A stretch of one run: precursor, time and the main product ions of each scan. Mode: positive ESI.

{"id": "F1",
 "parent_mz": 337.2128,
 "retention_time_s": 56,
 "moz": [337.214, 59.062, 279.088, 216.957, 319.213, 319.248, 319.262, 277.178, 291.280, 250.166, 235.103, 319.178, 140.145, 207.094, 171.112, 59.083, 159.119, 84.078],
 "h": [100, 90, 5, 5, 4, 4, 3, 2, 2, 2, 2, 2, 1, 1, 1, 1, 1, 1]}

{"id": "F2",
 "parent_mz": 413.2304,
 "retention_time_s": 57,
 "moz": [413.234, 115.076, 395.293, 319.304, 101.109, 274.275, 377.287, 319.290, 59.063, 372.256, 271.209, 156.989, 88.114, 213.047, 350.955, 299.153, 396.269, 378.288, 377.259, 360.298, 85.060, 340.233],
 "h": [100, 83, 45, 22, 18, 16, 15, 12, 10, 7, 7, 7, 7, 6, 6, 6, 4, 4, 4, 4, 4, 4]}

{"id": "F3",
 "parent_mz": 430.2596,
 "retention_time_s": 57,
 "moz": [88.112, 430.261, 413.227, 115.074, 395.314, 395.273, 413.301, 311.303, 299.156, 333.309, 349.245, 377.274, 377.297, 363.248, 413.377, 381.256, 413.328, 412.318, 377.333, 372.245, 349.235, 274.273],
 "h": [100, 75, 34, 20, 6, 5, 4, 4, 4, 4, 4, 3, 3, 3, 3, 3, 2, 2, 2, 2, 2, 2]}

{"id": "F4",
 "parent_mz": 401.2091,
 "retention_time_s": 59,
 "moz": [401.210, 59.063, 88.113, 89.116, 341.131, 341.095, 384.276, 334.248, 383.279, 147.114, 258.966, 335.120, 274.265, 352.241, 341.179, 341.191, 239.143, 102.128, 365.317, 313.153, 121.098, 157.098],
 "h": [100, 54, 52, 12, 8, 8, 5, 5, 4, 4, 4, 4, 3, 3, 3, 3, 2, 2, 2, 2, 2, 1]}

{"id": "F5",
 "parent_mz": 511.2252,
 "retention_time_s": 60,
 "moz": [511.220, 393.145, 274.274, 433.181, 119.085, 293.088, 215.045, 325.225, 333.124, 451.268, 433.151, 175.015, 476.229, 275.079, 509.603, 293.183, 315.088, 275.054, 255.080, 83.048, 494.246, 184.072],
 "h": [100, 20, 16, 8, 4, 3, 2, 2, 2, 2, 1, 1, 1, 1, 1, 1, 1, 1, 1, 1, 1, 1]}

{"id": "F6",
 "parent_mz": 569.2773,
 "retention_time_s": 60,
 "moz": [569.280, 296.257, 184.071, 59.063, 274.271, 551.351, 185.079, 125.001, 275.270, 185.065, 403.100],
 "h": [100, 28, 15, 8, 6, 2, 1, 1, 1, 1, 1]}

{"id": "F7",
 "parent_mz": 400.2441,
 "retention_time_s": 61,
 "moz": [88.112, 400.250, 311.292, 333.251, 383.311, 299.162, 351.258, 239.133, 383.320, 365.301, 365.262, 305.246, 382.286, 275.269, 264.267, 199.071, 383.153, 383.258, 383.279, 365.324, 200.070, 88.083],
 "h": [100, 64, 6, 5, 5, 4, 4, 3, 3, 2, 2, 2, 2, 1, 1, 1, 1, 1, 1, 1, 1, 1]}

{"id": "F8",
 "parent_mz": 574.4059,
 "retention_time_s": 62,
 "moz": [296.256, 279.159, 574.409, 149.023, 274.275, 205.085, 301.140, 275.279, 296.186, 556.534],
 "h": [100, 17, 13, 8, 7, 7, 5, 3, 2, 1]}

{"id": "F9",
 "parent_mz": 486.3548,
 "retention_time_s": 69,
 "moz": [486.357, 88.113, 399.250, 469.372, 419.311, 451.331, 433.369, 365.148, 451.372, 383.122, 469.349, 437.288, 301.145, 391.309, 433.345, 216.060, 451.297, 469.175, 274.271, 385.208, 208.109, 366.135],
 "h": [100, 33, 4, 3, 3, 2, 2, 2, 1, 1, 1, 1, 1, 1, 1, 1, 1, 1, 1, 1, 1, 1]}

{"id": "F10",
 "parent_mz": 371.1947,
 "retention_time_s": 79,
 "moz": [371.197, 59.063, 353.264, 268.261, 336.228, 88.113, 111.044, 129.051, 354.345, 353.250, 334.773, 74.095, 355.215, 268.963, 336.259, 321.269, 101.053, 129.060, 353.312, 83.084, 311.031, 59.084],
 "h": [100, 89, 8, 8, 6, 6, 5, 5, 5, 5, 5, 4, 4, 3, 2, 2, 2, 1, 1, 1, 1, 1]}

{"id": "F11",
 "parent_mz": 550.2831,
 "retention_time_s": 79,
 "moz": [550.283, 533.252, 507.247, 119.085, 409.272, 272.297, 164.007, 490.226, 399.174, 387.287, 489.226, 490.259, 473.065, 265.122, 387.307, 239.111, 533.201, 533.296, 491.290, 120.087, 120.966, 184.069],
 "h": [100, 56, 26, 21, 13, 12, 6, 6, 4, 4, 3, 2, 2, 2, 2, 1, 1, 1, 1, 1, 1, 1]}

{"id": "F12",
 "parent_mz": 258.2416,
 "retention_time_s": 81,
 "moz": [258.245, 230.250, 241.216, 240.235, 174.131, 98.974, 223.187, 157.016, 140.002, 223.128, 241.145, 67.052, 216.142, 205.185, 212.234, 158.013, 57.073, 175.987, 62.067, 240.281, 198.095, 88.115],
 "h": [100, 48, 27, 22, 13, 10, 9, 8, 8, 7, 7, 7, 7, 7, 6, 5, 4, 4, 4, 4, 4, 3]}

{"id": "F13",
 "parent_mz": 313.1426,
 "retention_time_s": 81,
 "moz": [149.023, 91.055, 313.144, 205.084, 239.068, 268.266, 271.930, 121.029, 296.130, 183.107, 175.143, 127.087, 65.040, 296.177, 281.202, 295.262, 71.085, 229.158, 57.074, 217.154],
 "h": [100, 79, 47, 27, 7, 4, 3, 3, 3, 3, 2, 2, 2, 1, 1, 1, 1, 1, 1, 1]}

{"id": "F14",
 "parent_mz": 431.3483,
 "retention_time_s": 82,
 "moz": [413.308, 289.217, 59.063, 431.354, 414.325, 289.242, 395.311, 377.276, 396.312, 364.278, 88.114, 133.103, 350.311, 349.237, 328.230, 303.231, 293.216, 281.247, 273.182, 99.045, 153.098, 373.307],
 "h": [100, 54, 53, 29, 24, 12, 12, 11, 9, 8, 7, 7, 5, 5, 5, 5, 5, 5, 5, 4, 4, 3]}

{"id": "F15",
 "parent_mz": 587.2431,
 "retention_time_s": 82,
 "moz": [587.243, 59.065, 570.406, 390.240, 543.155, 527.293, 570.431, 309.260, 184.071, 392.229, 390.225, 308.177, 449.383, 184.078, 89.059, 309.201],
 "h": [100, 10, 10, 5, 4, 4, 3, 3, 2, 2, 2, 2, 2, 2, 1, 1]}

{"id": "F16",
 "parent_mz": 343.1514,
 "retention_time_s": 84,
 "moz": [302.145, 163.074, 301.141, 325.282, 293.247, 308.254, 59.062, 326.281, 105.034, 285.174, 282.967, 327.073, 326.251, 325.260, 256.269, 290.255, 284.294, 326.305, 223.161, 325.215, 255.123, 88.113],
 "h": [100, 33, 18, 12, 12, 10, 8, 7, 7, 7, 7, 6, 5, 5, 5, 5, 4, 4, 4, 4, 3, 3]}

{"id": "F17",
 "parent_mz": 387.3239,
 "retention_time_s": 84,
 "moz": [387.320, 267.162, 59.063, 328.085, 370.135, 327.189, 327.077, 173.130, 301.160, 352.297, 338.270, 215.147, 370.199, 88.115, 327.211, 311.204, 109.097, 286.170, 155.106, 105.068, 370.117, 151.149],
 "h": [100, 77, 14, 12, 11, 11, 11, 9, 7, 5, 5, 4, 4, 3, 3, 3, 3, 3, 3, 3, 2, 2]}

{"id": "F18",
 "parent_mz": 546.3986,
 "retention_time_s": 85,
 "moz": [184.072, 529.376, 291.230, 528.341, 403.234, 247.203, 177.110, 529.184, 335.255, 315.180, 403.216, 133.085, 529.254, 544.644, 165.089, 124.999, 209.116, 89.059, 411.102, 426.162, 485.217, 407.188],
 "h": [100, 59, 10, 9, 7, 7, 5, 4, 4, 4, 4, 3, 3, 3, 3, 3, 3, 3, 3, 2, 2, 2]}

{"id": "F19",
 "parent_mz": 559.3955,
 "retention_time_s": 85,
 "moz": [559.400, 59.063, 439.216, 499.184, 499.156, 301.147, 471.208, 458.289, 380.298, 281.138, 418.289, 412.301, 379.172, 335.127, 281.293, 71.064, 85.068, 88.113, 113.059],
 "h": [100, 13, 11, 5, 4, 4, 3, 3, 3, 3, 2, 2, 2, 2, 2, 2, 1, 1, 1]}

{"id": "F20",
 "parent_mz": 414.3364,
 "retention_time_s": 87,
 "moz": [397.307, 271.155, 253.195, 379.300, 283.241, 161.130, 271.209, 215.181, 149.132, 147.117, 165.090, 88.113, 133.100, 291.225, 171.120, 249.174, 347.261, 231.175, 251.177, 159.116, 201.165, 213.163],
 "h": [100, 18, 18, 14, 13, 5, 4, 3, 3, 2, 2, 2, 2, 2, 2, 2, 2, 2, 2, 2, 2, 2]}

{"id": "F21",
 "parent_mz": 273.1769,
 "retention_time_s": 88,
 "moz": [273.179, 256.231, 256.266, 256.159, 59.062, 88.112, 199.135, 115.074, 79.051, 171.116, 214.161, 57.071, 255.192, 231.149, 100.074, 255.256, 141.074, 62.063, 85.099, 172.100, 118.085, 109.099],
 "h": [100, 41, 10, 9, 7, 6, 5, 5, 5, 5, 4, 3, 3, 3, 3, 2, 2, 2, 2, 2, 1, 1]}

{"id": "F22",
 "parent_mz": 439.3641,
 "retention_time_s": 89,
 "moz": [439.361, 422.348, 421.292, 239.148, 379.142, 158.094, 59.063, 237.162, 404.322, 380.313, 421.356, 378.145, 121.063, 379.245, 214.956, 421.263, 356.166, 115.080, 251.096, 107.087],
 "h": [100, 8, 3, 3, 3, 3, 3, 2, 2, 1, 1, 1, 1, 1, 1, 1, 1, 1, 1, 1]}

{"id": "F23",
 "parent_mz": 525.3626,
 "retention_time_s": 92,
 "moz": [525.363, 184.073, 185.077, 186.077, 507.355, 187.081, 340.296, 507.285, 86.098, 465.149, 440.185, 422.217, 59.063, 124.999, 127.006, 59.067, 523.695],
 "h": [100, 19, 14, 12, 4, 2, 2, 1, 1, 1, 1, 1, 1, 1, 1, 1, 1]}

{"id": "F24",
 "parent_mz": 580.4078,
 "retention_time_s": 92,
 "moz": [522.357, 184.073, 580.406, 504.348, 302.145, 301.143],
 "h": [100, 36, 21, 4, 4, 4]}

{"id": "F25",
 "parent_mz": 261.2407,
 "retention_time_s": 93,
 "moz": [98.976, 140.002, 159.030, 261.243, 160.039, 208.133, 99.979, 159.997, 158.995, 220.039, 140.975, 226.169, 201.060, 141.006, 227.169, 201.033, 57.071, 59.068, 107.070, 99.988, 200.974, 119.024],
 "h": [100, 29, 28, 26, 21, 18, 15, 14, 11, 8, 6, 6, 6, 6, 4, 4, 4, 3, 3, 3, 2, 1]}

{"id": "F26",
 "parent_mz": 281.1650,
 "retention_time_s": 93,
 "moz": [151.027, 150.025, 149.022, 281.165, 207.091, 206.090, 205.086, 121.028, 122.031, 245.227, 240.105, 65.042, 84.083, 127.085, 123.032, 239.143, 94.040, 197.102, 95.041, 198.125, 57.072, 263.242],
 "h": [100, 85, 59, 27, 19, 8, 6, 4, 2, 2, 2, 2, 2, 2, 2, 2, 2, 1, 1, 1, 1, 1]}

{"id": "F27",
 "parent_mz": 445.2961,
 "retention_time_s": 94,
 "moz": [301.217, 445.300, 319.226, 428.325, 205.194, 59.062, 135.115, 191.107, 149.133, 410.344, 255.205, 281.152, 121.101, 298.251, 385.250, 378.307, 233.152, 427.336, 163.070, 199.148, 95.083, 240.099],
 "h": [100, 68, 19, 12, 12, 9, 7, 7, 7, 6, 5, 4, 4, 4, 4, 3, 3, 3, 3, 2, 2, 2]}

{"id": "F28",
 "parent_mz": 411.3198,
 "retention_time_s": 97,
 "moz": [411.316, 351.221, 293.178, 59.063, 179.116, 393.297, 347.261, 379.259, 393.269, 365.305, 251.123, 393.355, 109.098, 394.171, 394.255, 394.285, 353.184, 352.232, 261.043, 144.090, 352.213, 192.955],
 "h": [100, 26, 26, 25, 14, 10, 10, 10, 9, 9, 7, 6, 6, 4, 4, 4, 4, 4, 4, 4, 3, 2]}

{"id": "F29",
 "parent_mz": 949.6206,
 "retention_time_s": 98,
 "moz": [496.340, 949.629, 518.305, 620.274, 544.350, 519.328, 518.329, 367.203, 544.323, 478.310, 437.205, 889.535],
 "h": [100, 46, 4, 3, 3, 2, 2, 2, 2, 1, 1, 1]}

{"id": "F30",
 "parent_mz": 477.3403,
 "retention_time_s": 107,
 "moz": [477.336, 239.106, 283.267, 221.094, 433.212, 434.242, 442.337, 459.324, 434.224, 416.229, 301.145, 442.301, 460.352, 164.042, 417.140, 415.228, 314.291, 460.302, 102.132, 59.060, 394.227, 171.121],
 "h": [100, 25, 5, 4, 4, 4, 3, 2, 2, 1, 1, 1, 1, 1, 1, 1, 1, 1, 1, 1, 1, 1]}

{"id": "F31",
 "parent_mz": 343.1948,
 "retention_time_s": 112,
 "moz": [343.195, 284.267, 283.264, 302.145, 163.075, 301.141, 326.312, 193.050, 326.262, 165.023, 325.176, 71.086, 157.011],
 "h": [100, 98, 18, 13, 2, 2, 1, 1, 1, 1, 1, 1, 1]}

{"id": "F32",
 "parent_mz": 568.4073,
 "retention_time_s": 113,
 "moz": [510.357, 568.413, 184.073, 492.345, 104.108],
 "h": [100, 13, 11, 6, 2]}

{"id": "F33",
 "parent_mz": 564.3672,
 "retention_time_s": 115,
 "moz": [286.309, 268.300, 184.072, 547.371, 506.356, 529.383, 275.114, 505.376, 399.315, 547.328, 269.253, 291.136, 70.066, 423.314, 279.155, 529.343, 285.160, 547.255],
 "h": [100, 35, 30, 15, 6, 6, 5, 4, 4, 3, 3, 2, 2, 2, 2, 2, 2, 2]}

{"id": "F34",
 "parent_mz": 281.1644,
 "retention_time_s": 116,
 "moz": [151.028, 150.026, 149.024, 281.166, 207.092, 206.090, 122.028, 123.032, 121.031, 205.086, 198.119, 197.101, 198.081, 239.148, 151.116, 198.170, 147.114, 65.039, 84.083, 93.033],
 "h": [100, 85, 55, 31, 19, 10, 5, 4, 4, 3, 2, 2, 2, 2, 2, 1, 1, 1, 1, 1]}

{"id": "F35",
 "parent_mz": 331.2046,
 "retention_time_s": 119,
 "moz": [314.146, 149.023, 91.054, 150.026, 206.089, 92.056, 205.087, 316.182, 331.200, 238.124, 313.272, 296.235, 98.982, 240.074, 239.225, 313.141, 237.133, 59.063, 176.988, 174.989, 239.074, 314.282],
 "h": [100, 62, 49, 47, 35, 29, 23, 19, 13, 12, 12, 11, 9, 7, 7, 7, 6, 6, 5, 5, 5, 5]}

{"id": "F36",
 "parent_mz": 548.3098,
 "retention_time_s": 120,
 "moz": [548.314, 531.273, 489.231, 489.255, 270.242, 489.310, 119.084, 184.071, 104.109, 133.064, 390.274, 263.134, 397.192, 489.281, 530.349, 235.155, 279.168, 495.364, 492.258, 411.188, 307.118, 252.266],
 "h": [100, 22, 10, 6, 4, 4, 4, 4, 3, 3, 2, 2, 2, 2, 1, 1, 1, 1, 1, 1, 1, 1]}

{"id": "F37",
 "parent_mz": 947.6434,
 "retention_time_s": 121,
 "moz": [510.355, 947.643, 492.352, 532.349, 634.334, 492.328, 425.277, 395.403, 751.839],
 "h": [100, 18, 5, 3, 2, 2, 2, 1, 1]}

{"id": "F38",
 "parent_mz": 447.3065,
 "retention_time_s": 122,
 "moz": [303.233, 321.245, 95.088, 373.218, 430.309, 191.108, 257.227, 207.214, 201.157, 59.065, 362.324, 149.021, 412.346, 177.092, 308.256, 411.249, 275.227, 131.084, 145.102, 123.114, 374.306, 229.157],
 "h": [100, 15, 5, 4, 4, 3, 3, 3, 2, 2, 2, 2, 2, 1, 1, 1, 1, 1, 1, 1, 1, 1]}

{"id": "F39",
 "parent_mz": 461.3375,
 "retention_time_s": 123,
 "moz": [461.337, 59.063, 418.241, 417.231, 400.219, 400.240, 426.334, 443.323, 176.992, 444.303, 123.118, 401.192, 338.281, 403.276, 255.129, 369.197, 177.990, 376.236, 362.296, 314.289, 301.144, 145.998],
 "h": [100, 60, 43, 5, 4, 4, 3, 3, 2, 2, 2, 2, 2, 2, 2, 2, 1, 1, 1, 1, 1, 1]}

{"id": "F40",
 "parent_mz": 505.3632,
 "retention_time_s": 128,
 "moz": [505.362, 59.062, 445.214, 249.036, 431.304, 444.245, 422.237, 447.300, 447.257, 240.118, 364.289, 487.290],
 "h": [100, 13, 3, 2, 2, 1, 1, 1, 1, 1, 1, 1]}

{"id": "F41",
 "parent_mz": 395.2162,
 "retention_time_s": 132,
 "moz": [313.165, 354.195, 363.286, 295.194, 378.330, 170.996, 354.245, 335.192, 301.135, 156.979, 173.008, 377.335, 378.357, 185.011, 322.316, 377.225, 378.266, 167.034, 127.006, 253.164, 195.057, 322.299],
 "h": [100, 61, 33, 33, 30, 29, 21, 16, 16, 15, 14, 14, 13, 13, 12, 11, 11, 10, 9, 8, 8, 8]}

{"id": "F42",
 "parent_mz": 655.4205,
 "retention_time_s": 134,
 "moz": [301.212, 377.267, 655.416, 535.458, 595.510, 279.216, 399.252, 595.469, 301.141, 554.437, 553.456],
 "h": [100, 63, 27, 14, 11, 4, 4, 3, 2, 1, 1]}

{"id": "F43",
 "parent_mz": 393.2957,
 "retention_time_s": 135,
 "moz": [393.296, 376.260, 311.170, 310.171, 302.188, 352.204, 311.252, 333.220, 150.027, 295.193, 352.282, 149.017, 151.028, 335.127, 292.201, 275.188, 351.191, 293.189, 375.275, 319.253, 358.254, 309.154],
 "h": [100, 42, 14, 5, 3, 3, 2, 2, 2, 2, 1, 1, 1, 1, 1, 1, 1, 1, 1, 1, 1, 1]}

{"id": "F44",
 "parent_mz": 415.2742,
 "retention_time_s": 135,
 "moz": [295.194, 355.217, 397.314, 313.206],
 "h": [100, 22, 2, 1]}

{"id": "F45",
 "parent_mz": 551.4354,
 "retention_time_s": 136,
 "moz": [295.194, 551.430, 469.289, 184.072, 431.139, 343.225, 491.256, 534.315, 413.326],
 "h": [100, 91, 4, 2, 2, 2, 1, 1, 1]}

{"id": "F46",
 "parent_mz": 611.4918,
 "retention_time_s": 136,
 "moz": [295.193, 551.435, 355.216, 313.200, 569.438, 593.364],
 "h": [100, 95, 7, 2, 1, 1]}

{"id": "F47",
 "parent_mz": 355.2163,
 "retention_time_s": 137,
 "moz": [295.195, 355.218, 263.237, 296.194, 337.271],
 "h": [100, 14, 2, 1, 1]}

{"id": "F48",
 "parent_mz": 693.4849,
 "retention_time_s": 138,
 "moz": [573.414, 633.428, 377.197, 578.523, 415.268, 633.490, 573.329, 573.268, 571.606, 505.332, 437.238, 573.354, 651.430, 633.155, 437.202, 633.360, 377.126, 184.068, 649.450],
 "h": [100, 35, 12, 11, 4, 4, 2, 2, 2, 2, 2, 2, 2, 2, 2, 1, 1, 1, 1]}

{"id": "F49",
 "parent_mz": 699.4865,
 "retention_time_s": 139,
 "moz": [699.480, 369.210, 443.246, 639.454, 516.378, 601.520, 421.314, 641.455, 639.503, 640.369, 639.485, 184.072, 655.445, 413.231, 579.441, 59.061],
 "h": [100, 37, 13, 4, 2, 2, 1, 1, 1, 1, 1, 1, 1, 1, 1, 1]}

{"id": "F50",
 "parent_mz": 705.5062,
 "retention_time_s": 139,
 "moz": [427.282, 705.498, 300.289, 301.211, 301.295, 301.141, 664.375, 375.228, 449.262, 283.277, 270.278],
 "h": [100, 59, 24, 22, 16, 8, 7, 2, 2, 2, 2]}

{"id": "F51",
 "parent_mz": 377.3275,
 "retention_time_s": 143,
 "moz": [377.322, 336.185, 256.968, 261.051, 139.097, 334.164, 295.192, 122.071, 192.078, 359.305, 59.063, 294.155, 123.115, 217.055, 292.192, 81.073, 81.047],
 "h": [100, 95, 6, 4, 4, 4, 4, 4, 2, 2, 2, 2, 2, 1, 1, 1, 1]}

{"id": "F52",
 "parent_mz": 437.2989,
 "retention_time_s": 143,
 "moz": [336.187, 377.127, 377.204, 396.203, 261.039, 217.050, 396.252, 334.161, 295.193, 378.150, 321.215, 295.211, 377.258, 124.999, 402.226, 419.359, 377.313, 59.061, 419.338, 419.289, 261.057, 396.223],
 "h": [100, 28, 13, 10, 7, 6, 6, 5, 5, 5, 4, 3, 3, 3, 3, 3, 3, 3, 3, 2, 2, 2]}

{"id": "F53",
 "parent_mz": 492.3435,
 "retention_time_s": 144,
 "moz": [492.339, 475.296, 363.173, 419.233, 307.111, 251.045, 433.271, 163.017, 451.276, 432.194, 59.064, 369.014, 360.228, 451.328, 411.100, 474.301, 303.230, 433.244, 102.125, 411.314, 403.219, 324.097],
 "h": [100, 33, 25, 16, 9, 7, 6, 3, 2, 2, 1, 1, 1, 1, 1, 1, 1, 1, 1, 1, 1, 1]}

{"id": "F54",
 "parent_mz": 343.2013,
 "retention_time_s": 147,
 "moz": [302.144, 343.198, 301.142, 326.305, 325.275, 163.075, 325.209, 284.259, 327.083, 283.264, 105.032, 59.063, 326.259, 284.172, 325.193, 240.236, 109.094, 284.276, 129.053, 283.143, 227.058, 155.096],
 "h": [100, 99, 21, 18, 13, 13, 11, 11, 9, 8, 8, 7, 7, 6, 5, 4, 4, 4, 4, 3, 3, 3]}

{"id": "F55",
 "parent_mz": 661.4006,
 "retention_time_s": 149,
 "moz": [603.469, 321.210, 520.276, 379.257, 601.361, 489.750, 520.774, 378.253, 331.315, 643.420, 373.274, 644.448, 626.423, 329.237, 603.392, 601.317, 379.162, 379.275, 365.259, 419.299, 353.269, 625.430],
 "h": [100, 73, 34, 26, 22, 18, 15, 12, 11, 11, 10, 10, 9, 9, 8, 8, 8, 8, 8, 7, 6, 6]}

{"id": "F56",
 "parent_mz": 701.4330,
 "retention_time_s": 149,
 "moz": [701.433, 371.226, 345.210, 419.144, 641.416, 419.250, 660.295, 371.327, 641.567, 371.160, 641.515, 354.262, 355.264, 327.237, 369.233, 643.415, 369.315, 370.323, 643.359],
 "h": [100, 39, 4, 3, 2, 2, 2, 2, 1, 1, 1, 1, 1, 1, 1, 1, 1, 1, 1]}

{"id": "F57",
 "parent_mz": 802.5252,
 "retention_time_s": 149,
 "moz": [802.524, 520.269, 459.217, 741.474, 464.248, 742.462, 784.469, 477.219, 766.454, 701.442, 661.460, 701.486, 742.365, 617.553, 784.506, 766.487, 518.606],
 "h": [100, 63, 29, 26, 2, 2, 2, 1, 1, 1, 1, 1, 1, 1, 1, 1, 1]}

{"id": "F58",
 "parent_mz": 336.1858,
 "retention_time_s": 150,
 "moz": [336.187, 319.289, 262.254, 318.272, 177.155, 169.081, 334.164, 127.051, 319.086, 301.168, 98.059, 121.103, 242.290],
 "h": [100, 9, 9, 6, 5, 4, 3, 3, 3, 3, 3, 2, 2]}

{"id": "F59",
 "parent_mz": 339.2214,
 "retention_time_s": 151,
 "moz": [321.209, 59.063, 321.284, 159.002, 199.014, 60.063, 279.266, 263.245, 238.159, 219.021, 321.269, 170.994, 297.206, 294.315, 102.092, 279.235, 121.104, 196.076, 101.068, 60.071, 149.028, 81.075],
 "h": [100, 9, 5, 4, 4, 3, 3, 3, 3, 3, 2, 2, 2, 2, 2, 2, 2, 2, 2, 2, 2, 2]}

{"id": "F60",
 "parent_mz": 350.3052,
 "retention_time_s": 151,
 "moz": [350.301, 315.279, 333.289, 241.246, 239.240, 313.269, 314.275, 259.255, 240.239, 151.094, 97.061, 133.088, 57.073, 69.071, 315.186, 290.220, 89.063, 332.283, 81.069, 71.086, 297.925, 123.114],
 "h": [100, 36, 23, 4, 3, 2, 2, 2, 2, 2, 1, 1, 1, 1, 1, 1, 1, 1, 1, 1, 1, 1]}

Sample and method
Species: Mus musculus
Study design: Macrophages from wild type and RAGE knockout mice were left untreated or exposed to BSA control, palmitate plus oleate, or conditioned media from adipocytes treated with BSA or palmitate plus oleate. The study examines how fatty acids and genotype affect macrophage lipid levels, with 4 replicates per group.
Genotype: wild type
Method: QTOF positive mode
Treatment: palmitate + oleate
Material: macrophages
Dataset: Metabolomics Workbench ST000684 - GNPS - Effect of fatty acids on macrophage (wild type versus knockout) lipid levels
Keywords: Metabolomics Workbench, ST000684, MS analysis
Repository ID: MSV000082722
